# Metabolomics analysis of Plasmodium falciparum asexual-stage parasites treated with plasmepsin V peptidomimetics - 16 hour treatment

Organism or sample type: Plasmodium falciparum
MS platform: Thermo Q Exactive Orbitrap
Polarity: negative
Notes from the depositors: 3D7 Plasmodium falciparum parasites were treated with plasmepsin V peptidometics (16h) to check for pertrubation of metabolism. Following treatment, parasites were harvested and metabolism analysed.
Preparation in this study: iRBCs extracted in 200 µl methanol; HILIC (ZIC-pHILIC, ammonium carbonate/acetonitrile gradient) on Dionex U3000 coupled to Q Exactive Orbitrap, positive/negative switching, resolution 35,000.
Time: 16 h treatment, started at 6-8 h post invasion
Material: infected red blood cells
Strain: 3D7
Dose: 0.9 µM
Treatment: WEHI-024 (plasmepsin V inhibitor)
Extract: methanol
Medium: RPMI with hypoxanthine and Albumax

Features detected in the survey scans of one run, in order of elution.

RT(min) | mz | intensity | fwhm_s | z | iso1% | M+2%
1.48 | 652.786 | 9.1e4 | 10 | - | - | -
1.48 | 157.051 | 4.7e4 | 8 | - | - | -
1.50 | 842.764 | 8.2e4 | 13 | - | - | -
1.50 | 100.975 | 6.6e4 | 10 | - | - | -
1.50 | 213.114 | 5.3e4 | 5 | - | - | -
1.51 | 122.984 | 7.2e4 | 4 | - | - | -
1.53 | 100.999 | 7.2e4 | 5 | - | - | -
1.55 | 792.244 | 8.1e4 | 14 | - | - | -
1.55 | 683.821 | 7.3e4 | 28 | - | - | -
1.55 | 1037.158 | 6.6e4 | 11 | - | - | -
1.55 | 688.139 | 5.1e4 | 10 | - | - | -
1.55 | 379.889 | 5.1e4 | 11 | - | - | -
1.55 | 875.740 | 4.9e4 | 20 | - | - | -
1.56 | 171.066 | 5.2e4 | 9 | - | - | -
1.58 | 822.755 | 9.5e4 | 19 | - | - | -
1.58 | 800.772 | 8.0e4 | 9 | - | - | -
1.58 | 845.229 | 7.5e4 | 19 | - | - | -
1.58 | 188.925 | 7.4e4 | 29 | - | - | -
1.58 | 207.139 | 5.5e4 | 9 | - | - | -
1.59 | 898.210 | 7.8e4 | 14 | - | - | -
1.59 | 979.346 | 7.3e4 | 11 | - | - | -
1.61 | 515.850 | 9.6e4 | 29 | - | - | -
1.63 | 504.860 | 6.0e4 | 10 | - | - | -
1.64 | 560.316 | 9.7e4 | 6 | - | - | -
1.64 | 557.842 | 9.5e4 | 12 | - | - | -
1.64 | 732.431 | 5.8e4 | 11 | - | - | -
1.66 | 739.762 | 7.4e4 | 8 | - | - | -
1.66 | 906.735 | 6.0e4 | 20 | - | - | -
1.66 | 750.267 | 5.7e4 | 7 | - | - | -
1.66 | 702.793 | 5.6e4 | 15 | - | - | -
1.67 | 951.194 | 6.1e4 | 11 | - | - | -
1.69 | 736.799 | 8.0e4 | 23 | - | - | -
1.69 | 898.710 | 5.3e4 | 13 | - | - | -
1.69 | 682.127 | 4.8e4 | 7 | - | - | -
1.71 | 966.016 | 1.2e5 | 4 | - | - | -
1.71 | 633.799 | 6.6e4 | 13 | - | - | -
1.71 | 1116.643 | 6.0e4 | 13 | - | - | -
1.71 | 817.398 | 5.1e4 | 6 | - | - | -
1.72 | 125.900 | 7.6e4 | 19 | - | - | -
1.72 | 738.113 | 7.0e4 | 13 | - | - | -
